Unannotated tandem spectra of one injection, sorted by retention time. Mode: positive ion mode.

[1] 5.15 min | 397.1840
m_z = [121.065,135.088,193.084,207.103,209.083,237.109,267.718,287.052,311.147,363.240,395.239,397.183]
ab = [118,47,47,62,81,46,50,56,68,50,92,999]

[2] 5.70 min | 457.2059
m_z = [101.057,109.100,111.079,121.061,123.043,137.058,143.086,147.116,149.132,165.053,175.150,177.164,179.068,187.153,189.163,193.041,209.051,229.143,237.110,251.124,309.148,323.159,377.324,413.251,414.257,455.214]
ab = [351,255,208,247,617,791,245,642,307,310,278,752,466,234,284,304,205,237,390,489,198,216,198,999,250,302]

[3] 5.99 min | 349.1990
m_z = [137.095,169.086,193.088,202.965,235.094,291.122,291.158,293.137,349.198]
ab = [36,36,36,39,63,34,34,69,999]

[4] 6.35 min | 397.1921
m_z = [80.947,121.103,123.043,159.115,175.030,179.107,207.099,209.078,237.112,293.185,311.190,329.201,330.198,379.308]
ab = [340,443,770,457,524,394,506,842,999,542,716,528,372,376]

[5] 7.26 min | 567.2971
m_z = [137.064,151.076,163.149,181.084,192.110,193.085,219.105,237.111,252.126,253.102,267.117,295.148,313.265,321.245,323.142,343.222,373.189,475.321,479.246,494.268,495.274,507.270,508.275,523.269,524.268,565.249,565.390,567.297]
ab = [11,11,11,24,11,14,16,11,12,11,26,20,12,20,11,26,10,11,13,17,10,11,23,44,11,84,17,999]

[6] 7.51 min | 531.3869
m_z = [81.071,109.065,123.043,133.105,140.079,165.092,181.083,191.030,193.083,195.097,197.080,209.075,223.096,239.129,293.176,339.148,371.224,531.386]
ab = [15,22,30,16,16,14,20,14,19,24,40,20,20,14,15,15,15,999]

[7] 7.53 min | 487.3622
m_z = [99.042,111.083,121.098,123.045,133.102,134.105,137.057,139.072,149.097,167.034,171.035,181.086,195.098,197.076,209.077,231.179,237.115,253.139,255.120,283.112,295.113,297.133,355.176,485.314,487.362]
ab = [14,19,19,22,139,18,16,37,36,14,16,31,20,28,24,15,23,16,15,19,17,17,16,24,999]

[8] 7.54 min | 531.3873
m_z = [97.064,107.087,111.081,123.043,137.056,177.091,181.083,197.076,205.085,209.080,237.112,255.119,267.128,281.134,341.302,529.249,531.389]
ab = [66,51,46,76,68,46,49,130,46,54,53,50,73,47,57,53,999]

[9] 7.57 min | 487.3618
m_z = [121.063,133.103,137.059,149.094,159.119,175.026,197.079,209.079,237.099,238.115,312.150,485.239,485.282,487.362]
ab = [55,116,104,81,56,55,128,103,66,76,60,67,57,999]

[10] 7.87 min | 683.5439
m_z = [123.042,163.076,176.985,179.071,181.087,193.083,195.062,195.100,197.080,229.083,237.114,249.109,279.120,293.138,295.155,323.151,325.135,349.270,353.218,353.267,354.273,365.197,381.181,681.370]
ab = [115,62,55,67,99,79,58,82,67,61,167,70,57,82,78,110,57,67,80,999,334,55,67,57]

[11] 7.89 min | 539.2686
m_z = [123.044,137.058,179.067,181.086,194.090,195.098,209.082,211.093,221.078,235.095,235.128,237.113,238.114,239.127,279.122,295.118,295.153,309.168,337.169,349.162,451.223,480.253,496.278,510.231,537.254,537.307,537.385,539.267]
ab = [44,20,27,45,18,18,23,24,16,15,18,51,16,16,15,15,20,16,17,18,19,39,16,22,23,29,20,999]

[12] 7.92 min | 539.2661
m_z = [121.105,123.042,138.066,139.075,179.066,181.086,193.085,195.101,221.077,223.088,235.132,237.112,249.150,269.136,293.140,295.157,311.147,311.306,349.196,353.193,480.304,495.276,520.307,537.277,537.337,537.385,537.430,539.266]
ab = [28,65,34,33,41,108,49,72,45,28,58,94,39,32,55,52,30,29,35,36,32,62,33,57,46,29,32,999]

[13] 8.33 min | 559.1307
m_z = [123.042,137.057,139.076,177.087,179.066,181.083,193.084,195.101,197.080,211.092,223.095,235.130,237.110,253.105,255.123,267.117,269.134,279.122,291.154,293.168,295.159,297.128,301.215,311.150,357.062,369.191,557.262,559.132]
ab = [203,88,54,85,60,147,53,46,50,42,117,46,195,56,62,57,52,45,42,43,153,42,175,81,47,44,86,999]

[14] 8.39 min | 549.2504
m_z = [123.042,137.056,139.074,153.095,183.065,197.078,209.080,235.134,237.110,261.150,267.121,277.176,293.137,295.086,295.153,309.166,323.149,419.296,462.227,490.235,491.231,493.254,503.246,521.254,547.346,549.252]
ab = [166,81,62,51,51,53,81,46,76,51,47,43,48,44,53,42,48,43,46,57,43,107,104,44,49,999]

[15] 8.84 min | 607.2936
m_z = [121.065,123.043,123.082,137.057,177.093,181.084,193.082,197.080,200.954,207.097,209.087,237.112,255.120,267.121,269.130,271.115,285.127,293.132,307.154,311.142,323.148,421.222,465.251,547.276,548.259,549.309,579.284,607.294]
ab = [40,102,43,53,51,106,55,105,97,44,53,107,56,41,59,97,52,40,69,62,99,42,61,284,40,63,54,999]

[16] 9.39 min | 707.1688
m_z = [123.042,181.084,195.100,197.080,209.080,211.091,223.093,237.113,251.126,255.123,269.140,271.116,293.140,295.155,313.157,329.159,341.162,351.183,367.172,369.191,381.187,385.183,421.219,431.081,439.227,541.248,705.365,707.169]
ab = [76,37,72,44,30,21,26,53,22,37,22,25,29,25,27,37,29,38,36,23,28,25,22,29,21,21,25,999]

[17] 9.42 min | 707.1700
m_z = [123.040,137.059,177.089,179.069,179.105,181.082,184.890,193.084,195.102,197.079,209.077,221.118,223.096,226.946,237.112,251.127,255.122,256.128,297.136,305.129,311.169,327.137,329.159,343.170,369.190,371.166,705.381,707.166]
ab = [80,115,41,43,38,107,68,38,40,47,67,54,38,42,101,73,76,43,38,44,38,48,59,39,89,49,57,999]

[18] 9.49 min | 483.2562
m_z = [123.042,137.057,177.090,179.067,181.084,183.066,184.890,193.083,195.099,197.080,209.078,223.096,235.133,237.109,238.116,251.091,251.125,253.111,277.138,293.134,295.117,295.150,309.171,311.143,351.176,353.193,481.272,483.262]
ab = [404,315,233,175,375,199,168,319,328,150,234,151,130,999,157,142,143,127,131,188,137,333,132,169,150,193,318,182]

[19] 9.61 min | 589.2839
m_z = [123.041,125.026,132.985,137.058,181.083,184.893,193.084,195.100,197.078,205.046,209.080,211.095,216.925,235.129,237.109,251.127,267.122,281.140,293.133,295.119,295.154,311.151,327.146,329.158,587.289,587.387,587.458,587.550]
ab = [127,54,56,183,81,65,95,65,208,56,52,81,59,55,119,88,99,57,67,52,64,77,52,83,74,55,67,999]

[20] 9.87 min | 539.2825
m_z = [123.042,177.090,179.067,181.084,184.889,193.085,195.101,209.080,219.099,221.116,223.095,235.131,237.112,249.112,251.126,267.121,277.145,279.122,282.280,293.134,295.152,307.153,309.169,335.183,351.177,353.192,537.271,539.287]
ab = [393,244,208,291,183,215,437,223,127,127,302,230,999,144,371,137,150,144,328,211,593,154,133,137,170,145,361,265]

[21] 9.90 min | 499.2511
m_z = [123.043,137.058,158.965,165.051,177.087,179.071,179.105,181.085,193.085,195.100,197.079,209.079,221.112,223.094,235.130,237.111,251.125,253.107,255.121,283.117,295.150,307.153,309.168,311.148,351.176,369.186,497.243,497.280]
ab = [721,271,165,171,215,367,164,640,252,354,264,161,161,218,347,999,416,188,184,155,339,172,286,186,173,188,232,230]

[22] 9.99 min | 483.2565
m_z = [121.066,123.042,137.060,163.073,177.091,179.069,179.104,181.083,193.086,195.100,209.079,209.114,221.116,223.096,235.131,237.109,239.088,251.127,253.102,279.119,293.137,295.153,296.158,309.167,351.179,353.193,481.239,481.271]
ab = [143,590,165,193,146,244,157,432,264,412,157,190,213,166,331,999,170,264,139,143,209,520,134,132,135,167,263,270]

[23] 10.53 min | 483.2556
m_z = [121.064,123.042,137.057,163.073,165.055,177.089,179.068,179.104,181.084,193.083,195.099,197.080,209.079,221.116,223.095,235.129,237.110,238.113,251.093,251.128,253.104,277.145,293.137,295.152,311.145,351.179,481.246,483.253]
ab = [172,815,282,188,163,198,553,227,510,319,496,197,345,202,295,224,999,187,174,354,180,176,234,639,225,222,253,342]

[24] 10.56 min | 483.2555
m_z = [123.043,137.057,177.090,179.069,179.106,181.084,193.084,195.100,197.078,209.080,209.114,223.096,235.132,237.111,238.112,251.123,253.103,277.141,293.135,293.175,295.153,309.129,309.163,325.162,351.178,353.193,481.246,483.255]
ab = [758,187,148,383,150,447,245,545,195,306,128,256,244,999,237,318,130,128,148,144,679,188,148,135,220,206,291,353]

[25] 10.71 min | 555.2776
m_z = [123.043,137.059,177.089,179.070,181.084,195.099,197.079,209.076,223.093,226.952,235.132,237.112,238.115,249.109,251.088,251.126,265.106,265.142,267.118,277.141,293.134,293.174,295.152,309.172,311.148,427.228,553.267,555.281]
ab = [758,314,178,200,486,668,312,176,295,322,344,999,221,179,203,331,178,180,180,182,224,187,633,204,450,246,176,317]

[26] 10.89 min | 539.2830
m_z = [123.042,137.057,179.068,181.084,193.083,195.099,197.079,223.097,235.131,237.111,249.111,251.125,253.106,267.120,277.143,282.283,293.133,295.118,295.152,307.153,309.167,311.147,351.181,353.191,369.194,537.260,537.304,539.285]
ab = [515,226,324,543,349,465,200,287,316,999,184,288,214,173,207,160,272,146,649,155,223,170,175,197,155,256,272,422]

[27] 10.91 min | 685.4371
m_z = [123.043,137.059,158.965,179.069,181.084,183.064,193.087,195.099,197.080,209.081,216.922,223.094,226.950,235.129,237.110,255.119,293.136,295.150,311.145,323.150,329.152,339.139,367.176,369.190,381.195,383.201,385.182,685.436]
ab = [79,38,42,30,64,30,33,58,46,56,58,42,69,42,104,57,43,106,80,49,37,30,40,58,45,31,39,999]

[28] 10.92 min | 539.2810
m_z = [123.042,137.057,177.090,179.070,179.101,181.086,193.085,195.098,197.077,200.952,209.079,235.130,237.109,239.088,251.127,253.142,267.120,293.137,295.152,307.151,309.170,311.149,337.164,351.177,353.194,537.232,537.270,539.279]
ab = [416,279,182,346,140,470,319,372,186,258,173,331,999,169,299,167,156,208,544,167,140,226,166,215,191,179,229,391]

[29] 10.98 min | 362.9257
m_z = [90.977,121.063,123.043,137.057,155.071,158.964,163.076,165.053,179.069,191.026,191.068,193.084,195.098,197.082,226.957,237.114,277.140,293.141,295.113,305.142,305.214,307.117,307.157,317.168,361.161,361.204,361.243,361.269]
ab = [999,102,149,90,71,510,78,65,214,66,153,200,94,72,146,179,94,70,198,145,126,165,220,80,184,83,131,150]

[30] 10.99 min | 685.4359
m_z = [123.044,137.059,164.082,181.086,195.099,197.080,209.079,211.093,216.923,221.114,223.095,226.950,237.109,251.125,255.122,267.119,295.152,307.147,311.149,325.162,341.161,351.175,369.189,381.191,383.199,385.186,683.354,685.436]
ab = [23,21,8,22,22,16,12,8,9,8,10,12,18,15,9,10,21,8,9,12,10,8,11,12,8,12,10,999]

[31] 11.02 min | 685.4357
m_z = [123.042,137.059,158.965,179.068,181.085,193.084,195.099,197.079,209.080,211.093,216.923,223.095,226.951,235.129,237.109,253.143,255.119,267.120,295.150,311.147,323.146,329.155,351.178,367.174,367.209,369.187,683.365,685.435]
ab = [42,22,18,20,22,12,25,16,24,17,11,18,25,11,40,11,12,12,28,23,18,12,11,13,11,20,15,999]

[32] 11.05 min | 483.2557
m_z = [121.061,123.043,132.988,137.058,177.088,179.067,179.105,181.084,193.085,195.099,197.080,209.078,211.095,223.095,235.131,237.110,239.090,251.125,293.139,295.153,307.152,309.133,311.145,351.176,353.189,481.237,481.270,483.257]
ab = [185,750,156,223,250,391,162,655,313,446,202,320,171,373,330,999,250,362,165,835,163,159,232,208,162,219,246,454]

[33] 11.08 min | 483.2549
m_z = [121.063,123.042,137.057,163.072,165.053,179.067,181.084,193.084,195.099,209.079,209.115,223.096,235.132,237.109,238.114,249.110,251.126,253.139,277.142,293.135,295.152,309.167,311.148,351.177,353.192,481.241,481.275,483.254]
ab = [142,811,249,123,135,260,362,333,438,298,160,233,278,999,168,131,310,153,161,201,504,181,168,140,270,300,259,271]

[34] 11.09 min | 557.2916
m_z = [123.042,137.058,158.965,165.053,179.068,181.084,193.082,195.100,197.079,209.079,216.923,223.092,226.952,235.130,237.109,251.125,255.119,267.122,293.134,295.152,307.152,309.166,311.147,353.190,367.174,367.206,555.280,557.298]
ab = [999,326,572,194,280,659,236,632,318,290,262,252,326,401,932,353,254,221,202,482,192,199,332,193,242,188,380,303]

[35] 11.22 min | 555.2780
m_z = [123.042,137.058,158.966,163.075,177.091,179.068,179.104,181.083,193.086,195.100,197.077,209.080,211.094,216.923,221.118,223.095,226.953,235.130,237.110,251.125,255.119,267.121,293.135,295.153,307.153,309.172,311.145,553.290]
ab = [544,277,423,185,253,509,223,798,329,680,290,263,214,216,307,192,287,374,999,301,210,219,253,735,343,182,307,275]

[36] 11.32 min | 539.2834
m_z = [123.042,137.058,163.073,179.068,179.104,181.083,193.083,195.100,197.079,200.953,209.078,223.093,235.129,237.109,251.127,253.140,277.143,281.296,282.280,283.285,293.133,293.174,295.153,299.305,351.180,353.191,537.256,539.277]
ab = [168,94,69,92,59,165,100,87,64,50,68,68,77,292,132,50,60,157,999,257,66,50,195,214,74,85,80,112]

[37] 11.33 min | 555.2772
m_z = [90.977,123.042,137.058,158.965,163.073,177.089,179.068,181.084,193.084,195.099,197.080,209.079,226.953,235.132,237.110,251.126,267.122,277.144,293.137,295.153,307.153,309.129,309.167,311.148,351.177,369.190,553.256,553.302]
ab = [218,720,386,369,189,228,288,415,382,586,335,501,382,356,999,340,268,226,253,725,232,187,216,267,205,258,210,356]

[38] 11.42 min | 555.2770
m_z = [123.043,137.057,158.965,177.089,179.069,181.084,193.082,195.099,197.081,209.079,221.114,223.096,226.951,235.135,237.110,251.125,253.105,253.141,267.122,279.124,293.176,295.151,309.133,311.146,351.177,367.213,553.288,555.284]
ab = [889,491,401,275,388,647,486,802,295,524,281,297,382,303,999,442,355,328,283,281,292,623,354,600,295,289,445,312]

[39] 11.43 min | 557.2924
m_z = [123.042,137.059,158.966,165.054,177.090,179.068,179.104,181.084,193.085,195.099,197.079,209.079,211.095,223.095,226.953,235.130,237.110,251.127,253.104,255.121,293.139,295.151,309.166,311.146,353.191,369.189,555.273,557.294]
ab = [999,462,350,248,237,321,275,669,310,810,562,394,219,268,264,287,959,574,308,278,288,721,289,435,257,293,400,338]

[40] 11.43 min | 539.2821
m_z = [123.042,137.059,158.966,179.069,179.103,181.084,193.083,195.098,200.951,209.079,211.096,221.118,223.094,235.132,237.110,251.124,277.144,281.298,282.280,293.139,295.114,295.153,299.307,307.153,353.197,409.220,537.263,539.280]
ab = [561,291,237,315,250,459,350,449,182,308,173,197,272,387,999,349,171,290,904,222,186,570,239,154,158,198,310,354]

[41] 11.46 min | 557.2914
m_z = [90.977,123.042,137.058,158.964,177.089,179.069,181.086,193.084,195.099,197.079,209.079,211.095,216.923,223.094,226.951,235.130,237.111,251.124,253.105,255.123,267.118,293.136,295.152,309.168,311.146,555.276,555.313,557.294]
ab = [217,640,368,253,183,378,459,417,608,233,447,234,175,180,226,396,999,318,194,281,190,281,563,203,369,238,202,237]

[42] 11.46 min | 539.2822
m_z = [123.042,137.058,177.087,179.068,181.085,193.084,195.101,197.079,200.954,209.077,223.094,235.131,237.109,251.124,282.279,283.285,293.141,295.151,299.305,307.153,309.169,311.150,323.150,337.161,351.179,353.195,537.255,539.290]
ab = [572,268,192,343,392,218,309,170,199,248,175,162,630,253,999,152,195,526,174,172,182,152,183,162,260,136,229,223]

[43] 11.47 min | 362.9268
m_z = [90.978,121.062,123.042,156.986,158.965,161.019,179.070,191.069,193.084,195.096,209.080,225.071,226.954,235.096,235.128,237.116,251.128,295.112,295.152,303.123,305.138,305.206,307.150,309.163,361.156,361.195,361.240,361.273]
ab = [999,90,173,74,461,81,298,168,215,80,73,72,266,83,143,181,74,171,110,73,181,187,170,74,181,72,170,234]

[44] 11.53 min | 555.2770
m_z = [90.978,123.043,137.057,177.089,179.068,181.085,193.084,195.101,197.080,209.076,216.922,221.116,223.094,226.951,235.131,237.110,239.122,251.127,253.108,253.143,295.151,309.136,309.165,311.149,351.177,365.198,553.292,555.275]
ab = [185,704,247,157,241,388,411,515,312,227,155,190,234,252,308,999,156,527,202,188,524,190,261,310,232,180,243,242]

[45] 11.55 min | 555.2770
m_z = [121.063,123.042,137.059,158.965,179.067,179.108,181.083,193.084,195.100,197.079,209.077,223.097,226.950,235.130,237.110,251.126,253.108,253.144,255.123,267.120,293.136,295.152,309.168,311.147,323.145,351.177,553.299,555.276]
ab = [221,612,248,260,379,180,539,210,467,331,195,238,281,215,999,450,217,182,180,231,218,575,192,251,201,230,238,259]

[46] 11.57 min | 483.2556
m_z = [123.042,137.059,163.073,177.090,179.069,179.106,181.084,193.086,195.101,209.078,223.094,235.131,237.110,238.115,251.087,251.123,253.108,267.121,277.142,293.137,295.152,307.150,309.167,311.146,351.179,353.197,481.241,483.257]
ab = [556,234,135,303,358,270,402,155,348,278,306,280,999,214,103,248,161,143,131,133,594,116,156,106,203,255,217,317]

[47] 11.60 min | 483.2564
m_z = [123.042,137.058,163.075,177.089,179.069,181.084,193.084,195.100,197.080,209.081,221.117,223.095,235.130,237.109,251.127,253.104,253.140,277.140,293.134,293.172,295.152,296.157,309.132,309.165,351.178,353.193,481.242,483.262]
ab = [841,161,188,187,349,410,269,581,137,231,196,232,258,999,242,143,190,138,186,135,524,150,150,185,270,249,343,245]

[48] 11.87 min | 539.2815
m_z = [121.063,123.042,137.057,163.074,179.069,179.104,181.085,193.084,195.100,197.079,209.080,221.115,223.097,235.133,237.111,251.127,267.118,279.120,282.281,293.135,293.172,295.151,307.152,311.147,351.178,537.258,537.304,539.285]
ab = [230,699,225,262,472,263,859,450,528,199,386,200,245,343,999,431,300,279,263,410,325,570,186,280,321,339,336,391]

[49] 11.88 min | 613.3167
m_z = [123.044,179.068,179.106,181.083,193.084,195.100,197.079,205.045,209.078,226.949,235.133,237.109,251.126,253.105,255.123,267.120,279.121,293.136,295.151,307.152,309.129,311.148,323.145,325.164,367.169,611.302,611.339,613.323]
ab = [524,216,203,390,246,588,327,374,375,205,215,999,356,205,190,215,196,238,568,191,195,402,366,252,225,250,307,253]

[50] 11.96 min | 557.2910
m_z = [121.064,123.042,137.058,158.964,177.090,179.069,181.084,193.085,195.101,197.080,209.082,211.095,223.097,226.952,237.109,251.126,253.142,255.122,267.123,295.152,297.128,307.150,309.168,311.146,353.198,425.210,555.281,557.297]
ab = [302,977,399,255,393,361,882,404,719,570,386,278,257,410,999,536,303,358,234,844,235,244,398,438,245,408,447,368]

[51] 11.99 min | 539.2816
m_z = [123.043,163.075,179.069,181.084,193.082,195.099,197.080,200.951,209.077,211.096,223.095,237.109,238.116,251.126,253.105,253.142,282.282,293.136,295.153,307.150,309.168,311.147,351.177,353.191,409.223,537.264,537.302,539.277]
ab = [742,177,486,470,464,434,195,343,198,199,446,999,209,474,203,205,274,226,759,232,276,185,390,209,195,365,250,337]

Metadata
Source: Ceratotherium simum simum
Instrument: maXis
Study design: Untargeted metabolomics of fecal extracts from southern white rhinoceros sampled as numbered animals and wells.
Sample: extract: methanol; material: feces; method: C18 RP-UHPLC, positive mode, Bruker maXis Impact
Project: SD Zoo - TheWilds - Maxis
